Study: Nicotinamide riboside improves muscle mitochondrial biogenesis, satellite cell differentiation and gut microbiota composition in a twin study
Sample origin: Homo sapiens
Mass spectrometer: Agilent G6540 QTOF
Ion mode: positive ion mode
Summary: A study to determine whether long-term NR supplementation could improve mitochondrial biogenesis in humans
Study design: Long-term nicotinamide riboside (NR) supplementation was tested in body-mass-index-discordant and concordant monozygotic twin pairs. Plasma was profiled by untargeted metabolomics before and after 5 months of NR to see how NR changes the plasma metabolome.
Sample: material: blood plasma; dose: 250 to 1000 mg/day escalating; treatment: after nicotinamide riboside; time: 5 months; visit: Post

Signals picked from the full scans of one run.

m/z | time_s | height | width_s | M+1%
350.324 | 557 | 7.1e2 | 10 | -
316.318 | 557 | 4.4e2 | 6 | -
600.467 | 557 | 3.9e2 | 26 | -
394.165 | 558 | 1.0e3 | 39 | -
103.050 | 558 | 3.9e2 | 23 | -
422.325 | 559 | 4.4e2 | 6 | -
540.447 | 560 | 5.6e2 | 25 | -
225.129 | 560 | 4.5e2 | 5 | -
181.169 | 560 | 3.8e2 | 7 | -
227.174 | 561 | 6.0e2 | 13 | -
124.040 | 561 | 4.7e2 | 6 | -
132.102 | 562 | 9.2e2 | 10 | -
239.081 | 562 | 5.8e2 | 15 | -
275.932 | 562 | 4.1e2 | 6 | -
218.981 | 563 | 6.0e2 | 6 | -
272.235 | 563 | 5.1e2 | 4 | -
193.974 | 563 | 4.9e2 | 19 | -
229.199 | 563 | 5.4e2 | 12 | -
483.409 | 564 | 4.6e2 | 24 | -
235.092 | 565 | 6.6e2 | 17 | -
708.508 | 565 | 6.3e2 | 21 | -
364.339 | 565 | 6.0e2 | 12 | -
428.335 | 565 | 4.3e2 | 6 | -
325.203 | 565 | 4.1e2 | 24 | -
123.084 | 565 | 8.5e2 | 27 | -
437.346 | 566 | 8.3e2 | 37 | -
279.159 | 566 | 5.7e2 | 68 | -
136.930 | 566 | 4.4e2 | 5 | -
395.358 | 566 | 3.9e2 | 13 | -
165.113 | 567 | 5.0e2 | 6 | -
336.324 | 568 | 7.7e2 | 13 | -
124.039 | 568 | 6.1e2 | 4 | -
350.323 | 568 | 4.6e2 | 16 | -
148.109 | 568 | 4.2e2 | 5 | -
203.067 | 568 | 3.8e2 | 4 | -
139.049 | 568 | 6.2e2 | 4 | -
358.368 | 568 | 4.6e2 | 12 | -
312.363 | 569 | 6.7e2 | 18 | -
185.128 | 569 | 3.9e2 | 10 | -
239.084 | 570 | 4.4e2 | 6 | -
239.148 | 570 | 4.0e2 | 9 | -
177.956 | 571 | 8.0e2 | 3 | -
212.145 | 571 | 5.0e2 | 13 | -
316.322 | 571 | 4.6e2 | 33 | -
378.322 | 571 | 4.3e2 | 11 | -
145.985 | 572 | 5.0e2 | 51 | -
226.179 | 572 | 5.0e2 | 8 | -
309.227 | 572 | 4.3e2 | 6 | -
218.985 | 573 | 6.1e2 | 7 | -
195.187 | 573 | 4.8e2 | 8 | -
142.096 | 573 | 4.3e2 | 6 | -
123.056 | 573 | 4.2e2 | 12 | -
119.090 | 574 | 1.3e3 | 10 | -
452.390 | 574 | 6.5e2 | 7 | -
384.403 | 575 | 6.8e2 | 23 | -
199.129 | 576 | 7.1e2 | 4 | -
124.039 | 576 | 7.1e2 | 6 | -
369.382 | 576 | 4.8e2 | 4 | -
211.088 | 576 | 4.7e2 | 12 | -
133.075 | 576 | 4.7e2 | 9 | -
177.957 | 576 | 6.5e2 | 11 | -
291.906 | 577 | 3.9e2 | 11 | -
172.955 | 577 | 4.4e2 | 9 | -
142.097 | 578 | 7.0e2 | 21 | -
675.674 | 578 | 6.9e2 | 5 | -
468.384 | 579 | 4.2e2 | 7 | -
165.112 | 579 | 6.7e2 | 15 | -
428.338 | 579 | 5.3e2 | 8 | -
413.266 | 580 | 7.0e2 | 7 | -
209.138 | 580 | 4.6e2 | 8 | -
273.253 | 580 | 4.4e2 | 8 | -
237.233 | 582 | 6.7e2 | 7 | -
364.341 | 582 | 4.0e2 | 9 | -
340.353 | 583 | 4.4e2 | 12 | -
512.409 | 583 | 4.0e2 | 4 | -
193.930 | 584 | 4.9e2 | 16 | -
84.960 | 585 | 4.7e2 | 9 | -
226.179 | 585 | 7.5e2 | 6 | -
322.286 | 585 | 5.3e2 | 24 | -
540.448 | 586 | 4.6e2 | 7 | -
408.368 | 587 | 5.7e2 | 9 | -
384.343 | 587 | 5.4e2 | 6 | -
419.315 | 587 | 4.9e2 | 3 | -
165.113 | 587 | 6.1e2 | 9 | -
239.149 | 587 | 4.4e2 | 9 | -
111.056 | 588 | 4.8e2 | 15 | -
395.170 | 588 | 3.8e2 | 5 | -
428.336 | 588 | 6.5e2 | 16 | -
224.989 | 588 | 4.6e2 | 5 | -
137.071 | 589 | 6.4e2 | 38 | -
139.050 | 590 | 4.0e2 | 4 | -
152.946 | 591 | 3.9e2 | 7 | -
177.957 | 592 | 6.9e2 | 16 | -
309.227 | 592 | 4.0e2 | 11 | -
235.095 | 593 | 4.3e2 | 6 | -
393.292 | 594 | 5.8e2 | 16 | -
162.127 | 594 | 4.3e2 | 5 | -
340.346 | 594 | 4.0e2 | 5 | -
570.457 | 594 | 5.8e2 | 20 | -
350.324 | 594 | 5.3e2 | 20 | -
380.335 | 594 | 4.5e2 | 12 | -
237.233 | 595 | 5.6e2 | 13 | -
358.368 | 595 | 4.6e2 | 31 | -
123.085 | 596 | 7.7e2 | 11 | -
199.130 | 596 | 6.2e2 | 14 | -
208.133 | 596 | 4.7e2 | 3 | -
395.167 | 596 | 4.4e2 | 4 | -
291.903 | 596 | 4.4e2 | 7 | -
123.055 | 597 | 5.1e2 | 18 | -
243.287 | 598 | 5.1e2 | 6 | -
251.185 | 598 | 5.7e2 | 23 | -
419.313 | 598 | 4.4e2 | 11 | -
196.126 | 598 | 4.3e2 | 12 | -
103.050 | 599 | 4.8e2 | 21 | -
369.381 | 599 | 4.4e2 | 13 | -
181.169 | 599 | 4.0e2 | 17 | -
408.369 | 600 | 4.3e2 | 8 | -
129.102 | 601 | 6.2e2 | 37 | -
239.149 | 601 | 5.0e2 | 5 | -
340.350 | 601 | 4.1e2 | 15 | -
276.196 | 602 | 9.7e2 | 7 | -
384.405 | 602 | 5.8e2 | 6 | -
139.049 | 602 | 5.6e2 | 11 | -
150.114 | 602 | 3.8e2 | 4 | -
112.039 | 602 | 6.7e2 | 20 | -
145.076 | 602 | 6.5e2 | 4 | -
227.174 | 602 | 5.8e2 | 18 | -
413.268 | 602 | 3.8e2 | 17 | -
203.064 | 604 | 6.3e2 | 18 | -
614.480 | 604 | 4.2e2 | 14 | -
197.129 | 604 | 3.9e2 | 7 | -
251.183 | 604 | 9.0e2 | 4 | -
195.185 | 604 | 4.7e2 | 48 | -
147.054 | 604 | 3.9e2 | 7 | -
244.191 | 605 | 9.8e2 | 6 | -
199.131 | 605 | 4.8e2 | 8 | -
103.050 | 605 | 4.6e2 | 7 | -
309.226 | 605 | 5.9e2 | 11 | -
237.232 | 606 | 6.1e2 | 8 | -
211.087 | 606 | 4.6e2 | 6 | -
166.121 | 606 | 4.5e2 | 13 | -
675.675 | 607 | 5.7e2 | 12 | -
234.956 | 607 | 3.8e2 | 8 | -
226.179 | 607 | 5.1e2 | 9 | -
256.179 | 607 | 4.2e2 | 6 | -
148.096 | 607 | 4.0e2 | 10 | -
312.360 | 609 | 5.9e2 | 12 | -
316.320 | 609 | 5.4e2 | 10 | -
273.252 | 609 | 4.7e2 | 16 | -
294.207 | 609 | 4.2e2 | 7 | -
212.150 | 610 | 6.1e2 | 5 | -
422.329 | 610 | 5.0e2 | 5 | -
243.287 | 612 | 5.5e2 | 9 | -
111.055 | 612 | 5.4e2 | 18 | -
556.440 | 612 | 5.0e2 | 9 | -
325.202 | 612 | 3.9e2 | 16 | -
182.985 | 612 | 1.2e3 | 16 | -
152.118 | 613 | 1.1e3 | 37 | -
181.132 | 613 | 4.3e2 | 2 | -
137.072 | 613 | 8.0e2 | 5 | -
90.935 | 613 | 5.6e2 | 3 | -
141.958 | 614 | 9.1e2 | 9 | -
279.160 | 614 | 5.5e2 | 10 | -
369.383 | 614 | 3.8e2 | 8 | -
392.288 | 615 | 2.3e3 | 126 | -
139.123 | 615 | 1.2e3 | 4 | -
162.127 | 615 | 5.4e2 | 7 | -
209.138 | 615 | 5.3e2 | 10 | -
226.160 | 616 | 5.9e2 | 7 | -
408.366 | 616 | 4.5e2 | 13 | -
142.097 | 616 | 7.7e2 | 9 | -
312.367 | 617 | 4.3e2 | 5 | -
161.071 | 618 | 4.0e2 | 6 | -
149.023 | 618 | 1.5e3 | 12 | -
413.266 | 618 | 6.3e2 | 10 | -
193.929 | 618 | 5.0e2 | 10 | -
295.211 | 619 | 9.5e2 | 11 | -
123.085 | 619 | 5.5e2 | 10 | -
279.159 | 619 | 5.4e2 | 11 | -
141.066 | 620 | 4.2e2 | 4 | -
336.324 | 620 | 8.8e2 | 4 | -
103.050 | 620 | 6.1e2 | 7 | -
435.322 | 621 | 1.0e3 | 123 | -
208.134 | 621 | 8.0e2 | 19 | -
309.228 | 621 | 6.8e2 | 14 | -
150.127 | 621 | 4.2e2 | 6 | -
152.099 | 621 | 3.9e2 | 5 | -
556.440 | 621 | 4.4e2 | 6 | -
89.059 | 623 | 4.6e2 | 9 | -
179.128 | 623 | 6.4e2 | 8 | -
203.063 | 623 | 5.1e2 | 12 | -
256.175 | 623 | 4.4e2 | 4 | -
350.324 | 623 | 4.2e2 | 20 | -
422.329 | 623 | 4.0e2 | 16 | -
394.165 | 624 | 1.2e3 | 56 | 27
193.143 | 624 | 1.2e3 | 27 | -
150.112 | 624 | 7.6e2 | 8 | -
336.327 | 624 | 4.0e2 | 5 | -
273.253 | 624 | 5.1e2 | 4 | -
141.066 | 626 | 4.2e2 | 10 | -
